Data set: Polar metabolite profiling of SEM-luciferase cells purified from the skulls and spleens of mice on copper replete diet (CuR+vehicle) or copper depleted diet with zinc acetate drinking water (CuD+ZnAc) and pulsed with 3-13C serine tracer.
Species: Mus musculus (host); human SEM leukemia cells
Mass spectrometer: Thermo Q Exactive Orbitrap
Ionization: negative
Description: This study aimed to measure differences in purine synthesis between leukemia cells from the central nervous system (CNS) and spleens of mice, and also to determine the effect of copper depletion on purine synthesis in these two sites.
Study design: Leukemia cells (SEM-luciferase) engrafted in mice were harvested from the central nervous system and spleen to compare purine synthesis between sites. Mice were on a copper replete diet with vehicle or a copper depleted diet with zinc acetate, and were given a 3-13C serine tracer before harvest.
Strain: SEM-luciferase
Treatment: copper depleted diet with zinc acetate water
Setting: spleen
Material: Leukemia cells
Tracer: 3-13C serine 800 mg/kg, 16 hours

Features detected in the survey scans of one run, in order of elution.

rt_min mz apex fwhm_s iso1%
8.88 308.063 1.2e6 9 -
8.88 289.030 8.8e5 90 -
8.88 130.051 6.4e5 15 -
8.88 431.078 5.8e5 23 -
8.88 572.002 5.1e5 16 -
8.88 152.012 4.8e5 17 -
8.88 273.093 4.5e5 16 -
8.88 272.055 4.3e5 9 -
8.90 287.050 7.3e5 9 -
8.90 718.116 7.0e5 10 -
8.90 817.120 6.0e5 7 -
8.90 174.994 4.7e5 13 -
8.90 342.001 3.9e5 14 -
8.90 340.062 3.9e5 16 -
8.92 151.994 9.5e5 34 -
8.92 226.084 7.3e5 15 -
8.92 126.020 5.3e5 13 -
8.92 339.961 5.0e5 13 -
8.92 349.060 4.6e5 18 -
8.92 175.003 4.3e5 23 -
8.92 284.022 4.0e5 13 -
8.92 175.062 3.8e5 13 -
8.92 98.490 3.7e5 20 -
8.94 300.050 3.2e6 14 14
8.94 197.978 1.3e6 15 -
8.94 197.057 9.9e5 14 -
8.94 205.036 8.3e5 11 -
8.94 315.042 8.3e5 14 -
8.94 862.159 7.8e5 8 -
8.94 628.073 7.2e5 11 -
8.94 252.526 6.9e5 14 -
8.94 335.063 5.5e5 18 -
8.94 179.046 4.7e5 10 -
8.94 346.020 3.3e5 8 -
8.94 161.036 3.3e5 22 -
8.96 525.038 3.4e6 17 22
8.96 686.126 2.0e6 13 28
8.96 326.189 1.2e6 111 -
8.96 261.062 1.0e6 38 -
8.96 701.073 5.9e5 15 -
